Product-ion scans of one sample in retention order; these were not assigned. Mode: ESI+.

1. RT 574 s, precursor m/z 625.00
(577.393,100)
(451.231,64)
(621.419,55)
(578.396,28)
(415.210,27)
(539.283,21)
(515.262,20)
(311.295,19)
(622.422,17)
(405.262,17)
(452.235,15)
(335.127,11)
(244.113,10)
(133.087,9)

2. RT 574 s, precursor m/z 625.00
(621.419,100)
(577.392,84)
(451.230,83)
(311.295,67)
(515.262,37)
(622.422,31)
(415.210,31)
(405.261,27)
(578.396,25)
(539.283,22)
(430.390,19)
(452.234,18)
(427.210,17)
(312.296,13)

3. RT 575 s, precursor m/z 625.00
(311.295,100)
(621.419,96)
(451.231,63)
(577.393,39)
(515.262,37)
(430.390,31)
(622.423,30)
(427.210,23)
(405.261,22)
(312.297,21)
(415.210,19)
(539.283,16)
(452.234,14)
(578.395,11)

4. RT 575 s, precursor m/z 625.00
(311.295,100)
(621.419,75)
(451.231,38)
(427.210,32)
(430.389,29)
(515.262,28)
(622.422,23)
(312.297,22)
(577.392,16)
(405.261,14)
(539.283,10)
(415.210,10)
(452.234,8)
(428.213,8)

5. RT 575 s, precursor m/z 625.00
(311.295,100)
(621.418,65)
(427.209,61)
(430.389,30)
(451.230,26)
(515.262,24)
(312.297,21)
(622.422,20)
(428.213,15)
(405.261,10)
(539.283,10)
(577.393,8)
(260.144,8)
(431.393,8)

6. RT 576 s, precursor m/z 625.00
(427.209,100)
(311.295,81)
(621.419,48)
(430.389,24)
(428.213,24)
(515.262,18)
(451.231,17)
(312.297,16)
(622.422,15)
(260.144,9)
(539.282,9)
(431.393,7)
(405.262,6)
(421.232,6)

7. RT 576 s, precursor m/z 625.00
(427.209,100)
(311.295,38)
(428.213,26)
(621.419,23)
(430.390,12)
(515.262,10)
(421.233,9)
(451.231,8)
(312.297,8)
(622.422,7)
(281.154,7)
(260.144,7)
(539.283,6)
(341.176,5)

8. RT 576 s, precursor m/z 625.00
(427.210,100)
(428.213,27)
(311.295,18)
(421.233,14)
(621.419,11)
(281.154,7)
(515.262,6)
(260.144,6)
(430.389,5)
(451.230,5)
(341.176,5)
(539.283,5)
(429.217,4)
(282.222,4)

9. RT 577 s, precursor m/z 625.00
(427.210,100)
(428.213,28)
(421.233,19)
(311.295,8)
(281.154,7)
(515.262,6)
(451.231,6)
(621.419,5)
(341.176,5)
(415.210,5)
(260.144,5)
(449.288,4)
(539.283,4)
(321.145,4)

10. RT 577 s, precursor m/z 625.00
(427.210,100)
(428.213,28)
(421.233,24)
(415.210,7)
(281.154,7)
(449.288,7)
(515.263,7)
(451.231,6)
(321.145,5)
(341.176,5)
(539.284,5)
(429.217,5)
(422.237,4)
(260.144,4)

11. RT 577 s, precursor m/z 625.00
(427.210,100)
(421.233,28)
(428.213,27)
(415.210,11)
(449.287,10)
(515.261,8)
(451.230,8)
(281.154,7)
(321.144,6)
(539.282,5)
(422.236,5)
(341.175,5)
(429.217,4)
(427.418,4)

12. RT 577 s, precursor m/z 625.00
(427.210,100)
(421.233,30)
(428.213,25)
(415.210,14)
(449.288,12)
(515.262,10)
(451.231,10)
(281.154,7)
(321.144,6)
(539.283,6)
(422.237,5)
(513.247,5)
(341.175,5)
(429.217,4)

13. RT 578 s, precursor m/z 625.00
(427.209,100)
(421.233,26)
(428.213,25)
(415.210,19)
(449.288,13)
(451.231,12)
(515.262,11)
(513.247,7)
(539.284,7)
(281.154,7)
(321.144,6)
(422.236,5)
(429.217,4)
(341.175,4)

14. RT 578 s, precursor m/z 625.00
(427.209,100)
(428.213,25)
(415.209,20)
(421.233,19)
(451.231,14)
(449.287,10)
(515.261,9)
(513.246,9)
(281.154,8)
(539.282,7)
(341.175,5)
(284.237,4)
(263.144,4)
(321.144,4)

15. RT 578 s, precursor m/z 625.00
(427.210,100)
(428.213,25)
(415.209,15)
(451.230,11)
(421.233,9)
(360.363,9)
(281.154,9)
(513.246,8)
(449.288,6)
(539.283,6)
(515.261,6)
(341.175,5)
(263.145,4)
(493.314,4)

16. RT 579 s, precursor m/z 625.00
(427.210,100)
(428.213,26)
(360.363,17)
(415.210,10)
(281.154,9)
(451.231,8)
(493.314,7)
(513.247,6)
(539.283,6)
(341.175,6)
(268.301,5)
(91.055,5)
(263.145,5)
(429.217,4)

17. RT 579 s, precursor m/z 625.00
(427.210,100)
(428.213,27)
(360.363,22)
(493.314,10)
(281.154,8)
(268.300,8)
(415.210,6)
(361.367,6)
(539.283,5)
(341.176,5)
(91.054,5)
(451.231,5)
(513.246,5)
(263.144,4)

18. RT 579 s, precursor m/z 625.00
(427.210,100)
(428.212,29)
(360.363,23)
(493.314,12)
(268.300,8)
(281.154,7)
(361.366,6)
(539.283,6)
(91.054,5)
(341.175,5)
(429.216,4)
(427.418,4)
(263.144,4)
(235.147,4)

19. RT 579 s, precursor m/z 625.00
(427.210,100)
(428.213,29)
(360.363,19)
(493.314,13)
(539.283,7)
(268.300,7)
(281.154,6)
(361.366,5)
(91.054,5)
(341.176,4)
(429.216,4)
(427.419,4)
(210.087,4)
(258.129,4)

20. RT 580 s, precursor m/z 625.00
(427.210,100)
(428.213,28)
(360.363,15)
(493.314,13)
(539.282,8)
(281.154,5)
(268.301,5)
(515.262,4)
(429.217,4)
(341.176,4)
(427.419,4)
(91.055,4)
(361.366,4)
(210.087,4)

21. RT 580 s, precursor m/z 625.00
(427.210,100)
(428.213,27)
(493.314,11)
(360.363,10)
(539.283,10)
(515.262,8)
(537.339,6)
(429.217,4)
(427.418,4)
(281.154,4)
(432.269,4)
(210.087,4)
(341.175,3)
(268.300,3)

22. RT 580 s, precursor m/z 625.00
(427.210,100)
(428.213,25)
(515.262,15)
(539.283,13)
(537.340,12)
(493.314,9)
(360.363,7)
(432.270,5)
(454.283,4)
(429.218,4)
(516.266,4)
(210.087,4)
(427.419,4)
(281.154,3)

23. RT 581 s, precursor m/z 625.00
(427.210,100)
(515.262,29)
(428.213,24)
(537.340,23)
(539.283,18)
(516.266,8)
(454.282,8)
(493.313,6)
(538.343,6)
(432.269,6)
(301.142,5)
(360.363,5)
(415.210,5)
(540.287,4)

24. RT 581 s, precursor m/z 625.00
(427.210,100)
(515.262,52)
(537.340,39)
(539.283,26)
(428.213,24)
(516.265,14)
(454.283,13)
(538.343,11)
(301.142,9)
(476.296,9)
(432.270,7)
(415.210,7)
(540.287,6)
(332.332,6)

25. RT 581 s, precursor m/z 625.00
(427.210,100)
(515.262,67)
(537.340,47)
(539.283,30)
(428.213,24)
(516.265,18)
(454.282,16)
(476.296,14)
(581.366,14)
(312.363,13)
(301.142,13)
(538.343,13)
(332.332,10)
(540.287,8)

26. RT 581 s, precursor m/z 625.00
(427.209,100)
(515.262,58)
(537.340,36)
(539.283,26)
(312.363,25)
(581.366,24)
(428.213,24)
(476.295,17)
(516.265,16)
(454.281,12)
(301.142,12)
(332.331,11)
(538.343,10)
(383.204,9)

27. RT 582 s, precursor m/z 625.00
(427.210,100)
(515.262,42)
(312.363,32)
(581.366,29)
(428.213,24)
(539.283,21)
(537.340,20)
(383.205,16)
(476.296,15)
(498.309,12)
(516.266,11)
(332.332,10)
(582.370,9)
(301.142,8)

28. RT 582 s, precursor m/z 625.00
(427.209,100)
(312.363,31)
(581.366,30)
(515.262,29)
(383.205,26)
(428.213,24)
(539.284,17)
(498.308,12)
(476.296,11)
(582.370,10)
(537.340,9)
(516.266,8)
(332.331,8)
(313.367,7)

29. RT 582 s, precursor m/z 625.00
(427.210,100)
(383.205,45)
(581.366,29)
(312.363,28)
(428.213,25)
(515.262,24)
(539.283,15)
(498.308,13)
(520.322,9)
(582.370,9)
(384.208,8)
(476.296,8)
(311.295,7)
(327.143,6)

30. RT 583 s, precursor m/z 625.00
(427.210,100)
(383.204,79)
(581.367,26)
(428.213,25)
(312.363,24)
(515.262,22)
(384.208,15)
(539.284,14)
(498.309,13)
(520.321,11)
(311.295,11)
(327.142,10)
(582.370,8)
(623.304,6)

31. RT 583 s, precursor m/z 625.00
(383.205,100)
(427.210,74)
(384.208,21)
(515.262,18)
(428.213,18)
(581.367,16)
(312.363,16)
(311.295,13)
(327.142,12)
(520.322,10)
(539.284,10)
(498.309,8)
(542.334,7)
(623.304,6)

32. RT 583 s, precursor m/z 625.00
(383.205,100)
(427.210,48)
(515.262,14)
(384.208,13)
(327.142,13)
(428.213,11)
(311.295,11)
(312.363,9)
(581.367,9)
(520.322,8)
(542.335,7)
(539.284,7)
(281.142,5)
(267.122,5)

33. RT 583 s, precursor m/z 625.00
(383.204,100)
(427.209,20)
(384.208,18)
(327.142,10)
(515.262,8)
(311.295,5)
(542.334,4)
(428.213,4)
(267.121,4)
(520.322,4)
(539.284,4)
(312.363,4)
(385.213,3)
(281.139,3)

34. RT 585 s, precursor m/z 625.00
(383.204,100)
(384.208,17)
(228.233,13)
(327.142,6)

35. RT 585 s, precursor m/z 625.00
(383.205,100)
(228.233,20)
(384.209,16)
(327.142,5)
(229.236,3)
(539.284,3)

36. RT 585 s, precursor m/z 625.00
(383.205,100)
(228.233,64)
(384.208,23)
(229.236,12)
(327.142,9)
(539.283,8)
(623.305,7)
(515.262,7)
(608.374,6)
(88.076,5)
(427.210,5)
(102.092,5)
(383.403,5)
(586.362,4)

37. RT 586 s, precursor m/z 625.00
(228.233,100)
(383.204,96)
(384.208,18)
(229.236,18)
(539.282,11)
(623.304,11)
(515.261,11)
(88.076,9)
(608.373,8)
(102.091,8)
(327.142,7)
(427.209,7)
(608.876,4)
(586.361,4)

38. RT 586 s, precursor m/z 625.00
(228.233,100)
(383.205,50)
(229.236,17)
(623.305,13)
(515.262,12)
(539.283,12)
(384.208,9)
(88.076,9)
(427.210,8)
(102.092,7)
(608.375,6)
(601.299,5)
(513.247,4)
(608.876,4)

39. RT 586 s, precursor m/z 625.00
(228.233,100)
(383.204,25)
(229.236,16)
(515.263,15)
(623.304,14)
(539.283,12)
(427.210,11)
(601.300,8)
(88.076,7)
(102.092,7)
(608.375,5)
(282.222,4)
(513.247,4)
(516.268,4)

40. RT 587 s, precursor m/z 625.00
(228.233,100)
(515.262,23)
(623.305,22)
(427.209,18)
(539.283,16)
(383.205,15)
(229.236,14)
(601.298,13)
(282.222,8)
(88.076,7)
(371.163,7)
(513.247,7)
(102.092,6)
(516.265,6)

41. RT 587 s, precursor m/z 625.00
(228.233,100)
(515.263,52)
(623.305,42)
(427.210,35)
(539.284,27)
(601.299,23)
(282.223,15)
(229.237,15)
(513.248,15)
(516.267,13)
(371.164,13)
(383.204,13)
(326.285,11)
(314.285,11)

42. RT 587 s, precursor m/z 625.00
(515.262,100)
(228.233,74)
(623.304,70)
(427.210,53)
(539.283,41)
(601.298,36)
(513.247,30)
(516.266,27)
(282.222,25)
(326.285,22)
(371.164,21)
(314.284,18)
(328.300,17)
(284.238,17)

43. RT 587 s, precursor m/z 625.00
(515.262,100)
(623.304,61)
(427.209,40)
(539.283,33)
(513.247,30)
(601.300,28)
(516.266,27)
(228.232,23)
(284.237,19)
(282.222,18)
(371.163,17)
(330.316,17)
(326.285,17)
(314.284,15)

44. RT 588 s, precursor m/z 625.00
(515.262,100)
(623.304,53)
(427.209,30)
(513.247,26)
(516.266,26)
(539.283,25)
(601.299,20)
(330.315,18)
(371.164,16)
(284.237,16)
(282.222,16)
(326.285,14)
(328.301,13)
(314.285,12)

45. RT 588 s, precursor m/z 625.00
(515.262,100)
(623.304,53)
(427.210,29)
(516.266,26)
(539.284,25)
(513.247,25)
(330.316,21)
(601.299,20)
(284.238,20)
(371.163,16)
(282.222,15)
(326.285,14)
(314.285,13)
(296.238,12)

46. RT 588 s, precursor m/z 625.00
(515.262,100)
(623.304,57)
(427.210,30)
(516.266,25)
(539.283,24)
(330.315,23)
(284.238,22)
(513.247,22)
(601.299,19)
(371.163,18)
(282.223,16)
(314.286,16)
(326.285,15)
(328.301,14)

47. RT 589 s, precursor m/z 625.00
(515.262,100)
(623.304,59)
(266.285,37)
(427.210,31)
(330.316,29)
(516.266,27)
(284.237,25)
(539.283,22)
(601.300,22)
(371.163,19)
(513.247,18)
(314.286,17)
(282.223,17)
(324.286,16)

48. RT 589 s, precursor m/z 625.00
(266.285,100)
(515.262,83)
(623.305,48)
(427.210,27)
(516.267,23)
(330.316,21)
(284.238,20)
(267.289,19)
(601.300,18)
(371.164,17)
(539.284,16)
(314.286,14)
(328.301,13)
(326.285,13)

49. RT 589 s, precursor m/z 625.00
(266.285,100)
(515.263,43)
(623.305,22)
(267.288,19)
(226.254,16)
(427.211,14)
(516.267,13)
(430.406,13)
(184.207,11)
(330.316,9)
(284.238,8)
(371.164,8)
(601.299,8)
(314.285,7)

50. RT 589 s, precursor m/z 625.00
(266.285,100)
(515.262,34)
(226.253,20)
(267.288,20)
(623.305,13)
(430.405,12)
(184.206,11)
(516.265,9)
(427.209,9)
(411.094,7)
(330.316,6)
(371.163,5)
(314.285,5)
(284.238,5)

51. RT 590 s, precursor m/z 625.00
(266.285,100)
(515.262,36)
(226.253,24)
(267.288,19)
(430.404,12)
(623.305,11)
(184.206,11)
(516.266,10)
(427.209,9)
(411.094,8)
(371.164,5)
(330.316,5)
(260.144,5)
(314.285,4)

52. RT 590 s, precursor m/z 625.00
(266.284,100)
(515.261,42)
(226.253,29)
(267.288,19)
(430.404,13)
(516.265,12)
(411.093,11)
(184.206,11)
(623.304,10)
(427.210,10)
(260.144,7)
(371.163,5)
(296.237,5)
(314.285,5)

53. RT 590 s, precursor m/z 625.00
(266.285,100)
(515.262,60)
(226.253,37)
(267.288,20)
(411.094,17)
(516.266,16)
(427.210,15)
(172.171,13)
(430.404,13)
(623.304,12)
(260.143,11)
(184.206,10)
(497.273,9)
(371.164,8)

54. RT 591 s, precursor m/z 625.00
(266.285,100)
(515.262,87)
(226.253,43)
(172.170,36)
(411.094,30)
(516.265,22)
(427.209,21)
(267.288,19)
(260.144,19)
(623.305,17)
(497.273,17)
(371.163,14)
(296.237,13)
(314.285,13)

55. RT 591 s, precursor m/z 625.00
(515.262,100)
(172.170,75)
(266.285,74)
(411.094,38)
(226.254,34)
(427.210,29)
(497.272,25)
(516.265,25)
(254.249,24)
(260.144,23)
(623.304,22)
(314.284,21)
(371.163,21)
(328.300,20)

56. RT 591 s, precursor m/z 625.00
(172.170,100)
(515.261,93)
(266.284,38)
(411.094,38)
(254.248,32)
(427.210,29)
(469.352,26)
(497.272,25)
(328.301,25)
(371.163,24)
(623.303,23)
(516.265,22)
(314.285,22)
(310.252,22)

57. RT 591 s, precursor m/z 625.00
(172.170,100)
(515.262,89)
(411.094,34)
(254.248,32)
(623.304,30)
(371.163,29)
(328.300,28)
(497.272,27)
(427.209,27)
(314.284,24)
(469.351,24)
(294.222,23)
(284.237,23)
(316.300,22)

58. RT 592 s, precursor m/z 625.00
(515.262,100)
(172.170,95)
(623.304,39)
(371.163,35)
(328.300,33)
(316.300,32)
(411.093,31)
(254.249,31)
(497.273,31)
(427.210,31)
(294.222,29)
(314.285,29)
(469.353,28)
(284.238,27)

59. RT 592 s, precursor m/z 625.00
(515.262,100)
(172.170,64)
(623.305,43)
(371.164,43)
(328.300,37)
(284.238,32)
(314.285,31)
(294.221,31)
(316.300,31)
(497.273,30)
(279.094,28)
(310.253,28)
(427.210,27)
(326.284,27)

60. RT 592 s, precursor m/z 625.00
(515.261,100)
(371.163,45)
(328.300,43)
(172.170,42)
(623.304,41)
(294.222,39)
(316.300,39)
(284.237,36)
(497.273,34)
(310.254,33)
(314.285,33)
(201.047,30)
(278.248,30)
(296.237,29)

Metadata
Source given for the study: cover crops
Setting: hydroponic
Material: root exudate
Method: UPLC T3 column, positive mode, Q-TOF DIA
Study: CoverCrop RootExudates LCMS/MS DIA
